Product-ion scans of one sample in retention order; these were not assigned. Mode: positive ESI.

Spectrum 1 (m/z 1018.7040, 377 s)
<peaks>
101.0564 -- 1
157.1185 -- 2
175.1247 -- 1
206.1306 -- 1
215.1458 -- 1
235.1572 -- 1
257.1618 -- 1
273.1931 -- 1
461.3603 -- 1
563.3797 -- 1
679.4684 -- 2
738.4992 -- 1
795.5397 -- 1
853.5847 -- 2
969.6630 -- 1
1009.9276 -- 1
1015.7544 -- 3
1016.2251 -- 3
1016.7306 -- 7
1016.8219 -- 1
1017.0065 -- 1
1018.7068 -- 100
</peaks>

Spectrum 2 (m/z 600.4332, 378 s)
<peaks>
81.0265 -- 36
105.0303 -- 20
115.1097 -- 39
117.0882 -- 35
173.1525 -- 100
174.1541 -- 23
175.1312 -- 32
185.1334 -- 68
214.1562 -- 54
231.1956 -- 17
233.1723 -- 44
243.1795 -- 24
272.1978 -- 17
301.2136 -- 25
319.1873 -- 32
365.1322 -- 15
371.2454 -- 19
395.3428 -- 17
395.3710 -- 41
396.3711 -- 20
413.3728 -- 78
598.4841 -- 17
</peaks>

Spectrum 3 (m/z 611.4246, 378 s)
<peaks>
89.0554 -- 3
115.1083 -- 3
147.0713 -- 3
171.1160 -- 3
173.1527 -- 7
175.1525 -- 4
189.1036 -- 3
195.0870 -- 3
211.0951 -- 3
219.1758 -- 6
233.2227 -- 3
365.1369 -- 4
423.3676 -- 6
425.3824 -- 5
437.2089 -- 3
600.4636 -- 3
608.4475 -- 3
608.5189 -- 5
608.9340 -- 3
609.4468 -- 9
609.5004 -- 14
611.4216 -- 100
</peaks>

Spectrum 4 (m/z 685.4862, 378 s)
<peaks>
99.0764 -- 100
108.0866 -- 37
115.0702 -- 90
117.0882 -- 48
133.0821 -- 53
166.1297 -- 45
175.1323 -- 65
193.7700 -- 60
215.1442 -- 46
233.1268 -- 50
233.1783 -- 61
247.8218 -- 39
267.1738 -- 62
305.8745 -- 44
325.2182 -- 41
438.2927 -- 39
484.3478 -- 40
525.3528 -- 46
621.4186 -- 40
679.4622 -- 50
683.4843 -- 66
683.9688 -- 46
</peaks>

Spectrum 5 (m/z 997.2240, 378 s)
<peaks>
87.0402 -- 18
108.0807 -- 24
115.0733 -- 33
117.0865 -- 99
135.0987 -- 16
137.1046 -- 21
157.1182 -- 35
159.1360 -- 24
166.1259 -- 36
175.1294 -- 98
176.1320 -- 17
204.1550 -- 24
215.1558 -- 19
233.1745 -- 100
262.1951 -- 54
291.2163 -- 59
309.2218 -- 18
349.2558 -- 26
367.2690 -- 18
378.2643 -- 17
407.3051 -- 16
465.3457 -- 19
</peaks>

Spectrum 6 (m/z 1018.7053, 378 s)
<peaks>
87.0417 -- 1
118.0891 -- 1
175.1315 -- 1
186.1224 -- 2
244.1618 -- 1
273.1991 -- 1
389.2519 -- 1
447.3006 -- 1
505.3246 -- 1
563.3748 -- 1
619.3956 -- 1
621.4139 -- 2
679.4598 -- 1
680.4785 -- 1
737.5087 -- 1
911.6348 -- 2
1014.7322 -- 1
1015.7477 -- 1
1016.2305 -- 12
1016.3733 -- 1
1016.7330 -- 7
1018.7062 -- 100
</peaks>

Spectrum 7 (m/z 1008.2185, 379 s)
<peaks>
101.0937 -- 48
115.0707 -- 53
117.0877 -- 71
157.1037 -- 59
175.1302 -- 100
186.1222 -- 91
206.1392 -- 76
215.1434 -- 59
233.1748 -- 60
244.1640 -- 67
273.1859 -- 92
302.2041 -- 55
331.2255 -- 52
389.2574 -- 42
447.2958 -- 42
505.3363 -- 67
563.3771 -- 56
621.4210 -- 71
679.4615 -- 81
737.4987 -- 96
795.5422 -- 41
853.5807 -- 50
</peaks>

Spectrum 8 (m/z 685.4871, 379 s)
<peaks>
108.0826 -- 45
117.0874 -- 100
137.1027 -- 37
157.1136 -- 31
175.1315 -- 46
232.1110 -- 53
233.1752 -- 45
247.8351 -- 33
248.1581 -- 25
262.7044 -- 26
291.2160 -- 30
331.2314 -- 26
360.2495 -- 32
389.2461 -- 34
447.2873 -- 35
467.3108 -- 28
505.3293 -- 29
563.3723 -- 30
583.4082 -- 34
621.4177 -- 30
679.4645 -- 31
683.5117 -- 37
</peaks>

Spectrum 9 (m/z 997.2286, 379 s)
<peaks>
87.0394 -- 17
99.0779 -- 35
101.0918 -- 17
108.0824 -- 41
115.0713 -- 27
117.0862 -- 50
133.0826 -- 14
137.1039 -- 23
157.1219 -- 14
159.1352 -- 30
166.1250 -- 20
175.1310 -- 100
204.1502 -- 18
233.1750 -- 67
234.1790 -- 15
262.1947 -- 41
291.2171 -- 29
320.2406 -- 16
349.2571 -- 16
378.2693 -- 15
407.2982 -- 22
523.3783 -- 14
</peaks>

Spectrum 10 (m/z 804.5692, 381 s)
<peaks>
101.0900 -- 35
117.0877 -- 98
157.1026 -- 47
159.1355 -- 37
175.1301 -- 92
186.1232 -- 80
214.1328 -- 45
215.1456 -- 96
233.1732 -- 48
244.1656 -- 80
273.1856 -- 93
302.2101 -- 77
331.2299 -- 41
389.2579 -- 72
447.2964 -- 85
505.3387 -- 100
563.3738 -- 57
621.4164 -- 43
679.4620 -- 48
795.5461 -- 39
800.5306 -- 41
801.0259 -- 59
</peaks>

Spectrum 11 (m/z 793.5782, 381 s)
<peaks>
87.0375 -- 16
101.0877 -- 9
108.0820 -- 56
115.0700 -- 17
117.0879 -- 79
137.1026 -- 45
157.1197 -- 19
158.1190 -- 10
166.1270 -- 24
175.1313 -- 100
195.1487 -- 10
204.1534 -- 35
215.1618 -- 9
233.1745 -- 99
234.1727 -- 16
262.1961 -- 24
291.2115 -- 41
320.2380 -- 18
349.2589 -- 24
367.2731 -- 10
465.3473 -- 9
791.5602 -- 8
</peaks>

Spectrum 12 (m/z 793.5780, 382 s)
<peaks>
87.0381 -- 36
99.0750 -- 30
101.0915 -- 30
108.0815 -- 43
117.0878 -- 78
137.1045 -- 46
157.1196 -- 45
166.1251 -- 62
175.1296 -- 94
176.1325 -- 22
195.1447 -- 23
204.1515 -- 66
233.1736 -- 100
262.1955 -- 31
291.2180 -- 37
320.2381 -- 24
320.7446 -- 18
349.2598 -- 35
367.2707 -- 14
407.3065 -- 13
484.3568 -- 19
541.3946 -- 17
</peaks>

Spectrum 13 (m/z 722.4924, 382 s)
<peaks>
117.0864 -- 4
175.1315 -- 4
215.1676 -- 2
233.1738 -- 2
383.1432 -- 6
439.2039 -- 12
440.2076 -- 4
495.2659 -- 16
496.2719 -- 6
551.3312 -- 39
552.3315 -- 8
553.3337 -- 3
559.3846 -- 3
607.3912 -- 42
608.3918 -- 14
609.3944 -- 4
663.4548 -- 100
664.4590 -- 47
665.4628 -- 11
666.4635 -- 3
685.4396 -- 12
686.4362 -- 6
</peaks>

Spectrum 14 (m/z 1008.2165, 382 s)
<peaks>
117.0871 -- 74
157.1029 -- 38
157.1202 -- 53
175.1313 -- 80
186.1222 -- 82
215.1454 -- 83
233.1736 -- 70
244.1651 -- 70
273.1854 -- 97
291.2159 -- 38
302.2082 -- 89
360.2482 -- 44
389.2607 -- 41
447.3087 -- 60
505.3424 -- 56
563.3769 -- 49
621.4242 -- 57
679.4570 -- 72
737.5043 -- 100
795.5442 -- 77
853.5848 -- 56
911.6267 -- 59
</peaks>

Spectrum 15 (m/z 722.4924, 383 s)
<peaks>
327.0817 -- 3
383.1392 -- 6
439.2018 -- 11
440.2061 -- 2
495.2649 -- 21
496.2734 -- 8
551.3289 -- 31
552.3277 -- 8
607.3923 -- 39
608.3950 -- 14
609.4013 -- 2
663.4539 -- 100
664.4568 -- 48
665.4618 -- 10
685.4382 -- 15
686.4371 -- 4
</peaks>

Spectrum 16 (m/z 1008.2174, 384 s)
<peaks>
117.0873 -- 100
157.1011 -- 47
157.1215 -- 39
175.1300 -- 70
186.1205 -- 99
215.1470 -- 63
233.1733 -- 34
235.1612 -- 47
244.1656 -- 79
273.1868 -- 66
302.2071 -- 58
331.2331 -- 32
447.2973 -- 44
505.3287 -- 39
563.3768 -- 47
621.4177 -- 84
679.4639 -- 73
737.5014 -- 65
795.5402 -- 67
853.5851 -- 61
911.6207 -- 43
969.6597 -- 38
</peaks>

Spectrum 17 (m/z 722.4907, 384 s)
<peaks>
383.1407 -- 4
439.2035 -- 6
440.2103 -- 2
495.2668 -- 18
496.2698 -- 6
551.3282 -- 24
552.3293 -- 7
607.3918 -- 36
608.3949 -- 12
609.3921 -- 3
663.4540 -- 100
664.4577 -- 53
665.4588 -- 11
685.4366 -- 14
686.4398 -- 3
</peaks>

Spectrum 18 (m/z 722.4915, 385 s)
<peaks>
117.0858 -- 2
383.1416 -- 4
439.2048 -- 7
440.2106 -- 2
495.2655 -- 14
496.2703 -- 6
551.3289 -- 21
552.3296 -- 9
607.3907 -- 35
608.3948 -- 11
609.4003 -- 2
663.4529 -- 100
664.4574 -- 51
665.4612 -- 10
685.4351 -- 13
686.4371 -- 4
</peaks>

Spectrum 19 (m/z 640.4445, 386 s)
<peaks>
117.0840 -- 3
117.9635 -- 3
149.1003 -- 3
159.1289 -- 3
214.1559 -- 3
247.1497 -- 3
301.2172 -- 3
325.1963 -- 9
326.1977 -- 6
331.7419 -- 3
337.1049 -- 7
411.3868 -- 3
563.8712 -- 3
574.3497 -- 3
619.9260 -- 3
630.4438 -- 3
637.3933 -- 4
637.9764 -- 3
638.4304 -- 3
638.4828 -- 4
638.5542 -- 3
640.4435 -- 100
</peaks>

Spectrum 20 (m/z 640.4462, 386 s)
<peaks>
81.0250 -- 3
107.0803 -- 3
112.0699 -- 4
133.0818 -- 3
173.1165 -- 4
217.1050 -- 4
272.1799 -- 3
282.2592 -- 3
325.1962 -- 9
329.1470 -- 4
337.1073 -- 15
409.3427 -- 3
559.9758 -- 4
561.4958 -- 4
601.9992 -- 4
620.5223 -- 3
637.4504 -- 4
637.5520 -- 3
637.5852 -- 3
637.9577 -- 6
638.5331 -- 5
640.4457 -- 100
</peaks>

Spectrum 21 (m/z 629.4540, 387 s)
<peaks>
81.0259 -- 18
101.0907 -- 9
115.1048 -- 26
173.1543 -- 29
174.1503 -- 10
185.1307 -- 17
199.1636 -- 9
214.1546 -- 73
216.0819 -- 8
231.1911 -- 23
233.1753 -- 11
243.1758 -- 10
247.2127 -- 9
273.1875 -- 12
280.2417 -- 8
289.2372 -- 11
299.8084 -- 10
369.2719 -- 9
427.3191 -- 8
627.4126 -- 13
627.4770 -- 100
627.5281 -- 19
</peaks>

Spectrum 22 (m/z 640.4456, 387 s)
<peaks>
75.0497 -- 3
115.1136 -- 3
185.1476 -- 2
214.1469 -- 2
217.1138 -- 4
233.1734 -- 3
315.0590 -- 3
325.1973 -- 12
326.2038 -- 5
337.1022 -- 5
338.1133 -- 4
429.3211 -- 8
431.3297 -- 3
471.3265 -- 8
472.3018 -- 3
549.8660 -- 3
637.5511 -- 4
637.9644 -- 3
638.4799 -- 4
638.5501 -- 3
638.6046 -- 5
640.4442 -- 100
</peaks>

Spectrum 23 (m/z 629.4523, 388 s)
<peaks>
81.0247 -- 8
96.0823 -- 7
101.0928 -- 7
115.1087 -- 34
118.0890 -- 8
173.1502 -- 46
174.1113 -- 7
175.1194 -- 8
175.1429 -- 14
176.7867 -- 7
185.1322 -- 24
214.1640 -- 12
231.1935 -- 10
233.1735 -- 13
243.1752 -- 18
272.2006 -- 26
301.2113 -- 8
427.3853 -- 8
626.6638 -- 10
627.2426 -- 8
627.4308 -- 7
627.4854 -- 100
</peaks>

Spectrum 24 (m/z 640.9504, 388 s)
<peaks>
115.1047 -- 7
171.1019 -- 4
173.1428 -- 6
241.0961 -- 5
283.2653 -- 6
301.7163 -- 5
325.2008 -- 17
337.1055 -- 11
429.3196 -- 20
430.3259 -- 8
469.4377 -- 5
471.3300 -- 64
472.3307 -- 8
482.3277 -- 6
485.3556 -- 4
553.4151 -- 4
572.2968 -- 4
637.5336 -- 9
638.4724 -- 6
638.6157 -- 4
638.9648 -- 4
640.9431 -- 100
</peaks>

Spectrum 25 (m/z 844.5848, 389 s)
<peaks>
99.0765 -- 7
117.0884 -- 3
157.1178 -- 7
187.9962 -- 3
213.1657 -- 3
255.2362 -- 3
284.2690 -- 3
337.0999 -- 6
338.1119 -- 5
505.3244 -- 5
840.5979 -- 4
840.6329 -- 4
841.5429 -- 4
841.5963 -- 3
841.6862 -- 3
841.9116 -- 10
842.0486 -- 3
842.0991 -- 4
842.5616 -- 5
842.5951 -- 4
842.9083 -- 4
844.5777 -- 100
</peaks>

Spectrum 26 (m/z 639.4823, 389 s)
<peaks>
89.0582 -- 21
97.0990 -- 21
108.0798 -- 28
123.0790 -- 22
193.8813 -- 21
195.1441 -- 22
243.1736 -- 23
263.2318 -- 21
278.1905 -- 26
313.1925 -- 26
325.1934 -- 100
326.1981 -- 47
331.3354 -- 21
337.0961 -- 39
374.3677 -- 24
381.3236 -- 23
429.3228 -- 53
471.3236 -- 62
472.3363 -- 52
577.9489 -- 26
621.4905 -- 39
637.5158 -- 23
</peaks>

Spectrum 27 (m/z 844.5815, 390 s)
<peaks>
117.0871 -- 3
137.1050 -- 2
157.1180 -- 3
159.1334 -- 2
175.1372 -- 2
233.1779 -- 3
240.1502 -- 2
244.1669 -- 2
273.1900 -- 3
421.3483 -- 2
501.3477 -- 2
664.8369 -- 2
679.4596 -- 2
682.6234 -- 7
767.9748 -- 2
785.2363 -- 2
841.5985 -- 5
841.9186 -- 6
842.0815 -- 2
842.5878 -- 3
842.6316 -- 2
844.5789 -- 100
</peaks>

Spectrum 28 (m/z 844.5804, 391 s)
<peaks>
99.0736 -- 2
115.0716 -- 2
157.1225 -- 2
175.1284 -- 3
186.1235 -- 2
302.2074 -- 2
331.2322 -- 3
337.0985 -- 2
365.1326 -- 2
447.2903 -- 2
505.3443 -- 2
621.4189 -- 5
678.4589 -- 3
679.4598 -- 1
682.6525 -- 2
828.8345 -- 2
841.5519 -- 2
841.5927 -- 5
841.9668 -- 2
842.1060 -- 8
842.6094 -- 6
844.5775 -- 100
</peaks>

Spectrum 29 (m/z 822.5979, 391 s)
<peaks>
81.0259 -- 14
99.0753 -- 29
101.0931 -- 28
108.0813 -- 64
115.0700 -- 21
117.0869 -- 64
118.0917 -- 22
137.1032 -- 38
157.1175 -- 18
159.1356 -- 16
166.1257 -- 32
175.1311 -- 90
233.1737 -- 100
262.1946 -- 41
262.7047 -- 21
291.2130 -- 29
291.7242 -- 14
349.2630 -- 15
407.3005 -- 21
425.3176 -- 24
465.3485 -- 14
600.4502 -- 13
</peaks>

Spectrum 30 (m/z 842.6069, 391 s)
<peaks>
87.0341 -- 27
115.0711 -- 30
175.1249 -- 35
186.1228 -- 37
187.1479 -- 24
198.0140 -- 29
222.1281 -- 23
233.1767 -- 47
235.1542 -- 33
263.1617 -- 23
273.1859 -- 33
319.1787 -- 24
563.3760 -- 65
621.4199 -- 62
737.5087 -- 29
758.4754 -- 28
834.1024 -- 35
834.5643 -- 27
839.6544 -- 47
840.7112 -- 28
841.1032 -- 27
842.6037 -- 100
</peaks>

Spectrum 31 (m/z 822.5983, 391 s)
<peaks>
99.0738 -- 33
101.0920 -- 18
108.0819 -- 57
115.0721 -- 49
117.0875 -- 97
137.1035 -- 53
166.1251 -- 69
175.1318 -- 100
195.1485 -- 27
204.1523 -- 39
224.1651 -- 19
233.1713 -- 82
262.1938 -- 47
291.2172 -- 58
291.7195 -- 16
320.2364 -- 23
349.2556 -- 25
367.2737 -- 17
425.3047 -- 19
483.3499 -- 17
599.4415 -- 21
819.5781 -- 16
</peaks>

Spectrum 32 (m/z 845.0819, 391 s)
<peaks>
99.0777 -- 1
117.0907 -- 1
175.1312 -- 2
186.1122 -- 1
186.1319 -- 1
389.2617 -- 2
407.2994 -- 1
505.3353 -- 1
563.3736 -- 1
621.4196 -- 2
679.4713 -- 1
682.6302 -- 1
737.4999 -- 1
793.5192 -- 1
795.5384 -- 1
841.5856 -- 2
842.0977 -- 1
842.2366 -- 1
842.6047 -- 3
843.1254 -- 2
843.5718 -- 14
845.0801 -- 100
</peaks>

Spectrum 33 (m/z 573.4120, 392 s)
<peaks>
187.1022 -- 1
201.0346 -- 1
204.1564 -- 1
232.1190 -- 1
233.1494 -- 1
261.1102 -- 2
337.1017 -- 3
345.2030 -- 6
346.2134 -- 1
365.1439 -- 1
409.1172 -- 1
414.3815 -- 1
423.1818 -- 1
517.9325 -- 1
570.0515 -- 1
570.5714 -- 1
570.7223 -- 4
571.0496 -- 6
571.3826 -- 3
571.4570 -- 1
571.7224 -- 1
573.4125 -- 100
</peaks>

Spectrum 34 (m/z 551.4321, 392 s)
<peaks>
91.0493 -- 51
108.0826 -- 76
115.0704 -- 25
117.0881 -- 40
119.0810 -- 8
137.1028 -- 24
159.1176 -- 7
166.1246 -- 32
173.1160 -- 9
175.0866 -- 9
175.1306 -- 42
233.1765 -- 13
269.2460 -- 100
270.2541 -- 9
272.2588 -- 7
291.2178 -- 9
293.1346 -- 7
522.3265 -- 8
548.0497 -- 10
548.3379 -- 7
549.3351 -- 7
549.4074 -- 8
</peaks>

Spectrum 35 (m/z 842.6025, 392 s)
<peaks>
99.0726 -- 44
117.0900 -- 65
137.1058 -- 39
157.1119 -- 55
186.1243 -- 100
206.1384 -- 46
215.1417 -- 46
273.1902 -- 42
302.2087 -- 76
331.2311 -- 58
365.1294 -- 39
429.2776 -- 49
445.2993 -- 38
447.2934 -- 85
621.4172 -- 94
679.4536 -- 76
702.4242 -- 41
737.4991 -- 52
795.5395 -- 46
839.6401 -- 46
840.6535 -- 74
842.6068 -- 84
</peaks>

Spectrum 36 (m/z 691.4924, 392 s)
<peaks>
101.0947 -- 19
108.0816 -- 53
117.0870 -- 39
166.1247 -- 53
175.1307 -- 100
186.1229 -- 20
206.1402 -- 27
215.1483 -- 56
233.1724 -- 36
244.1654 -- 26
291.2131 -- 27
302.2101 -- 18
313.2079 -- 19
387.2384 -- 19
505.3260 -- 19
679.4529 -- 35
687.4738 -- 33
687.8015 -- 73
688.1417 -- 56
688.4925 -- 20
689.4841 -- 26
689.5375 -- 18
</peaks>

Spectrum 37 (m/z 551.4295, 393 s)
<peaks>
87.0403 -- 16
91.0496 -- 15
101.0905 -- 18
108.0812 -- 57
115.0728 -- 31
117.0868 -- 34
137.1043 -- 16
157.1238 -- 29
159.1422 -- 12
166.1225 -- 20
173.1152 -- 10
175.1305 -- 36
233.1725 -- 18
269.2469 -- 100
270.2508 -- 13
298.3471 -- 20
383.2855 -- 16
468.2014 -- 11
469.3000 -- 10
489.3186 -- 10
548.5970 -- 10
549.4812 -- 10
</peaks>

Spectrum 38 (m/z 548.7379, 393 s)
<peaks>
79.0611 -- 17
91.0506 -- 53
99.0748 -- 21
101.0968 -- 22
108.0804 -- 45
117.0875 -- 100
119.0809 -- 22
131.0802 -- 12
137.1046 -- 24
138.0544 -- 13
166.1223 -- 13
175.1310 -- 31
177.1191 -- 11
178.1608 -- 12
233.1744 -- 50
269.2431 -- 57
291.2151 -- 22
337.1035 -- 32
383.2779 -- 37
394.3702 -- 11
452.1787 -- 11
545.3624 -- 14
</peaks>

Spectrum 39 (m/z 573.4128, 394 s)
<peaks>
85.0672 -- 1
116.0753 -- 1
117.0889 -- 2
174.0747 -- 1
175.1373 -- 2
213.7859 -- 1
261.1095 -- 2
261.1336 -- 1
337.1025 -- 3
338.2293 -- 1
345.2019 -- 2
355.1681 -- 1
365.1424 -- 1
401.2374 -- 1
506.0665 -- 1
570.3744 -- 1
570.4758 -- 1
570.7173 -- 9
571.0555 -- 12
571.3832 -- 7
571.7244 -- 4
573.4131 -- 100
</peaks>

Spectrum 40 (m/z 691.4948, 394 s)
<peaks>
99.0743 -- 26
108.0880 -- 22
117.0879 -- 22
137.1046 -- 74
166.1234 -- 18
175.1341 -- 60
186.1251 -- 52
195.8032 -- 21
215.1419 -- 33
233.1753 -- 76
273.1910 -- 21
447.2963 -- 23
505.3534 -- 19
561.3669 -- 24
563.3766 -- 21
621.4157 -- 19
679.4747 -- 20
687.4587 -- 24
687.8051 -- 100
688.1335 -- 44
688.4741 -- 28
689.4895 -- 24
</peaks>

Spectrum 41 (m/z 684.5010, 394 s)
<peaks>
87.0392 -- 15
108.0806 -- 42
115.0717 -- 29
117.0878 -- 100
137.1057 -- 37
175.1304 -- 35
195.1438 -- 18
231.1572 -- 14
233.1733 -- 46
267.1759 -- 16
291.2140 -- 16
320.2342 -- 11
337.1046 -- 17
338.1042 -- 12
349.2642 -- 14
365.1334 -- 14
366.1389 -- 28
367.1462 -- 11
407.3040 -- 11
425.3106 -- 15
681.5535 -- 10
682.6131 -- 14
</peaks>

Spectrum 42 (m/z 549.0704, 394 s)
<peaks>
97.0949 -- 20
99.0810 -- 26
108.0830 -- 41
115.0712 -- 35
117.0865 -- 100
118.0918 -- 22
137.1022 -- 20
175.1311 -- 89
233.1754 -- 40
234.1779 -- 21
261.1440 -- 18
262.2586 -- 18
269.2440 -- 24
291.2181 -- 18
296.2750 -- 22
298.3498 -- 51
337.1018 -- 43
366.1403 -- 22
413.0952 -- 17
495.4471 -- 18
546.4304 -- 20
547.4348 -- 17
</peaks>

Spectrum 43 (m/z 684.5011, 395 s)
<peaks>
87.0401 -- 49
108.0818 -- 61
115.0723 -- 20
117.0882 -- 55
137.1035 -- 100
157.1007 -- 19
166.1224 -- 24
175.1324 -- 95
204.1518 -- 19
215.1714 -- 17
233.1703 -- 61
291.2048 -- 18
337.1073 -- 18
339.1139 -- 15
349.2564 -- 26
365.1320 -- 16
366.1369 -- 39
367.1427 -- 27
411.3582 -- 21
621.4276 -- 26
681.4763 -- 16
682.4109 -- 16
</peaks>

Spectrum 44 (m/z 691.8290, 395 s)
<peaks>
99.0759 -- 27
108.0811 -- 51
115.0723 -- 22
117.0868 -- 51
137.1049 -- 29
157.1225 -- 39
166.1241 -- 51
173.1530 -- 18
175.1300 -- 100
186.1225 -- 47
195.1471 -- 31
206.1387 -- 35
215.1446 -- 25
233.1739 -- 72
253.8507 -- 18
259.8478 -- 32
273.1908 -- 27
447.2904 -- 25
505.3347 -- 27
506.3371 -- 19
688.1329 -- 18
689.4887 -- 19
</peaks>

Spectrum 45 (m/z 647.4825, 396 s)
<peaks>
75.0400 -- 2
87.0369 -- 3
108.0801 -- 4
115.1071 -- 10
116.1124 -- 2
117.0879 -- 17
173.1519 -- 8
175.1287 -- 5
233.1734 -- 5
284.2647 -- 2
291.2349 -- 3
337.1063 -- 100
338.1088 -- 12
626.4915 -- 4
643.5727 -- 2
644.4719 -- 3
645.4979 -- 2
</peaks>

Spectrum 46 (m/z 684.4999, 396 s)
<peaks>
87.0378 -- 25
99.0760 -- 27
101.0925 -- 26
108.0821 -- 82
115.0736 -- 25
117.0868 -- 100
137.1042 -- 25
166.1250 -- 40
175.1302 -- 95
176.1345 -- 24
195.1542 -- 12
204.1535 -- 18
224.1704 -- 15
233.1726 -- 52
337.1073 -- 14
338.1062 -- 18
349.2623 -- 14
365.1359 -- 21
366.1399 -- 37
367.1431 -- 19
367.2632 -- 13
483.3547 -- 16
</peaks>

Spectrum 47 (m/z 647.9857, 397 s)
<peaks>
115.1094 -- 8
117.0870 -- 13
159.1302 -- 2
173.1538 -- 10
175.1309 -- 4
233.1669 -- 2
337.1040 -- 100
338.1058 -- 16
349.2719 -- 3
645.4659 -- 2
</peaks>

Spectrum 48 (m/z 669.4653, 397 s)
<peaks>
99.0762 -- 7
101.0928 -- 7
108.0806 -- 7
115.0688 -- 15
117.0859 -- 14
137.1036 -- 8
157.0966 -- 5
166.1280 -- 6
173.1493 -- 5
175.1288 -- 17
195.1435 -- 5
231.1591 -- 5
273.1766 -- 7
325.1949 -- 11
365.1448 -- 8
389.2472 -- 6
447.2901 -- 6
563.3820 -- 6
666.4331 -- 5
667.4839 -- 11
667.5461 -- 17
669.4655 -- 100
</peaks>

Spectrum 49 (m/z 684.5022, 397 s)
<peaks>
87.0402 -- 17
99.0753 -- 35
101.0898 -- 7
108.0813 -- 39
115.0713 -- 24
117.0868 -- 100
137.1030 -- 42
157.1194 -- 20
159.1344 -- 7
166.1264 -- 14
175.1312 -- 89
195.1483 -- 25
204.1510 -- 8
233.1733 -- 37
291.2156 -- 20
349.2593 -- 10
365.1386 -- 10
366.1383 -- 8
367.1411 -- 11
407.2990 -- 8
483.3537 -- 15
681.5449 -- 7
</peaks>

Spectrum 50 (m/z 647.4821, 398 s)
<peaks>
97.0985 -- 2
99.0730 -- 4
115.1080 -- 7
117.0887 -- 12
173.1528 -- 10
175.1340 -- 8
176.1300 -- 3
233.1761 -- 2
283.2776 -- 2
336.8055 -- 3
337.1049 -- 100
338.1042 -- 13
380.7549 -- 2
407.3036 -- 3
520.3233 -- 3
534.3218 -- 2
645.4551 -- 3
647.4745 -- 3
</peaks>

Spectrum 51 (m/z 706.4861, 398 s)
<peaks>
87.0383 -- 11
99.0744 -- 4
115.0675 -- 7
117.0873 -- 10
157.1178 -- 6
175.1329 -- 7
233.1780 -- 6
239.2290 -- 4
273.1847 -- 3
290.1546 -- 5
291.2196 -- 4
311.1782 -- 3
365.1356 -- 100
366.1413 -- 34
409.2623 -- 4
467.3168 -- 4
612.4282 -- 4
621.4167 -- 4
703.5066 -- 5
704.4792 -- 4
704.5207 -- 7
706.4814 -- 76
</peaks>

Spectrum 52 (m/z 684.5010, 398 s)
<peaks>
87.0355 -- 11
99.0758 -- 15
101.0924 -- 13
108.0827 -- 36
115.0709 -- 35
117.0869 -- 100
137.1027 -- 37
157.1192 -- 10
166.1252 -- 29
175.1314 -- 88
176.1360 -- 12
204.1501 -- 9
233.1742 -- 43
234.1752 -- 12
291.2187 -- 14
309.2274 -- 9
337.1049 -- 8
339.1220 -- 11
365.1416 -- 13
366.1392 -- 14
367.1417 -- 16
425.3072 -- 8
</peaks>

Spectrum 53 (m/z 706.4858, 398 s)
<peaks>
99.0762 -- 11
108.0816 -- 6
115.0697 -- 12
117.0879 -- 15
175.0873 -- 5
175.1293 -- 6
194.1346 -- 4
233.1721 -- 12
267.1811 -- 12
357.1892 -- 4
365.1364 -- 100
366.1392 -- 19
397.2571 -- 4
444.2686 -- 5
467.3180 -- 5
496.3237 -- 4
679.4698 -- 4
702.2115 -- 4
704.4980 -- 4
704.7605 -- 5
704.8231 -- 5
706.4797 -- 67
</peaks>

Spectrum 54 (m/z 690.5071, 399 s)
<peaks>
99.0773 -- 36
108.0810 -- 100
115.0717 -- 33
117.0879 -- 72
137.1041 -- 51
157.1180 -- 31
166.1292 -- 25
175.1301 -- 54
186.1239 -- 21
195.1465 -- 53
195.8038 -- 26
206.1395 -- 24
215.1484 -- 27
233.1731 -- 46
244.1652 -- 24
291.2166 -- 29
331.2197 -- 21
447.2872 -- 36
505.3348 -- 35
686.8140 -- 26
687.1376 -- 67
687.4711 -- 37
</peaks>

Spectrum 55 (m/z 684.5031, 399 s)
<peaks>
87.0403 -- 12
99.0770 -- 19
101.0920 -- 11
108.0823 -- 42
115.0726 -- 18
116.0780 -- 8
117.0871 -- 100
137.1051 -- 37
157.1202 -- 20
166.1241 -- 22
175.1304 -- 88
176.1345 -- 8
195.1449 -- 10
233.1745 -- 33
234.1784 -- 9
291.2164 -- 18
337.1056 -- 20
347.2411 -- 8
365.1382 -- 13
366.1386 -- 17
367.1386 -- 13
425.3052 -- 8
</peaks>

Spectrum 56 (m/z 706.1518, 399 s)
<peaks>
87.0397 -- 5
99.0736 -- 5
101.0919 -- 4
108.0815 -- 10
157.1211 -- 10
175.1315 -- 10
194.1080 -- 5
233.1763 -- 5
261.1338 -- 4
267.1729 -- 5
290.1554 -- 4
325.2119 -- 5
365.1368 -- 85
366.1405 -- 19
367.1479 -- 5
389.2525 -- 3
447.2933 -- 7
473.7886 -- 4
525.3486 -- 4
583.8920 -- 4
703.4953 -- 7
706.1506 -- 100
</peaks>

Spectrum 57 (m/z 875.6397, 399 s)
<peaks>
99.0768 -- 4
117.0859 -- 8
149.0521 -- 6
166.1305 -- 4
175.1074 -- 5
175.1267 -- 4
217.1013 -- 9
233.1701 -- 5
302.7032 -- 5
309.2775 -- 4
621.4154 -- 4
802.8882 -- 4
871.5893 -- 6
871.6352 -- 9
872.1271 -- 5
872.5944 -- 37
872.6891 -- 5
873.0906 -- 28
873.6017 -- 92
873.7015 -- 8
874.0983 -- 100
875.6432 -- 68
</peaks>

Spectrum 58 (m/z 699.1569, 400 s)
<peaks>
117.0866 -- 66
175.1330 -- 65
186.1190 -- 35
215.1472 -- 35
247.8279 -- 48
267.1765 -- 100
273.1877 -- 34
305.8719 -- 52
380.7487 -- 68
389.2508 -- 33
409.2687 -- 54
437.2794 -- 35
438.2831 -- 46
438.7914 -- 39
447.2901 -- 57
467.3098 -- 62
496.3284 -- 39
496.8346 -- 39
525.3484 -- 35
563.3748 -- 41
583.3808 -- 37
696.4633 -- 38
</peaks>

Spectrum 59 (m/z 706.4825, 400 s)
<peaks>
87.0408 -- 3
99.0773 -- 6
108.0823 -- 6
117.0860 -- 6
137.1068 -- 7
157.1233 -- 5
166.1288 -- 3
175.1288 -- 4
204.1467 -- 3
233.1792 -- 5
262.1997 -- 3
273.1835 -- 3
291.2167 -- 6
331.2291 -- 3
350.2136 -- 3
365.1361 -- 75
366.1415 -- 11
483.2246 -- 3
496.3296 -- 3
560.3525 -- 3
704.4963 -- 5
706.4839 -- 100
</peaks>

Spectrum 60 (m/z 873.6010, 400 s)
<peaks>
175.1324 -- 4
205.1521 -- 3
206.1423 -- 4
241.0436 -- 3
309.2710 -- 3
313.1993 -- 4
337.1005 -- 6
349.2749 -- 2
378.9121 -- 3
468.7978 -- 3
563.3605 -- 3
641.4709 -- 3
679.4376 -- 3
795.5541 -- 3
833.9517 -- 3
862.8853 -- 3
869.6600 -- 4
870.6789 -- 6
871.1296 -- 3
871.6166 -- 6
871.6716 -- 3
873.6006 -- 100
</peaks>

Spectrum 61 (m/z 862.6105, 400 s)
<peaks>
117.0862 -- 41
157.1020 -- 37
175.1329 -- 43
177.1154 -- 24
186.1223 -- 49
206.1372 -- 25
215.1423 -- 41
233.1770 -- 25
244.1637 -- 53
273.1869 -- 36
302.2017 -- 42
387.2373 -- 31
447.2893 -- 29
563.3815 -- 38
621.4252 -- 24
679.4529 -- 28
737.5033 -- 28
858.5792 -- 41
858.6733 -- 100
859.0753 -- 70
859.5825 -- 39
859.6718 -- 35
</peaks>

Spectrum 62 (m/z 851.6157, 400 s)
<peaks>
81.0640 -- 19
87.0360 -- 16
99.0754 -- 20
101.0907 -- 21
108.0825 -- 32
115.0695 -- 35
117.0869 -- 55
137.1050 -- 23
157.1181 -- 26
166.1271 -- 24
175.1314 -- 100
195.1459 -- 20
204.1499 -- 39
233.1736 -- 27
262.1951 -- 55
282.2095 -- 19
283.2631 -- 30
291.2283 -- 25
291.7180 -- 38
292.2189 -- 15
309.2277 -- 25
850.0833 -- 22
</peaks>

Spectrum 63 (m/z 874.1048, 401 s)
<peaks>
99.0751 -- 3
115.0700 -- 3
135.0976 -- 2
171.1184 -- 2
186.1238 -- 2
206.1383 -- 3
229.2092 -- 3
290.1552 -- 3
340.2277 -- 3
447.2149 -- 3
447.2958 -- 6
505.3458 -- 2
561.3759 -- 2
737.4949 -- 3
869.6550 -- 3
870.1476 -- 3
870.7295 -- 3
871.1247 -- 9
871.5289 -- 3
871.6304 -- 9
872.5923 -- 38
874.1005 -- 100
</peaks>

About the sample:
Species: Homo sapiens
MS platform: maXis
Material: skin
Clinical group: healthy
Title: DrugMetabolism
Keywords: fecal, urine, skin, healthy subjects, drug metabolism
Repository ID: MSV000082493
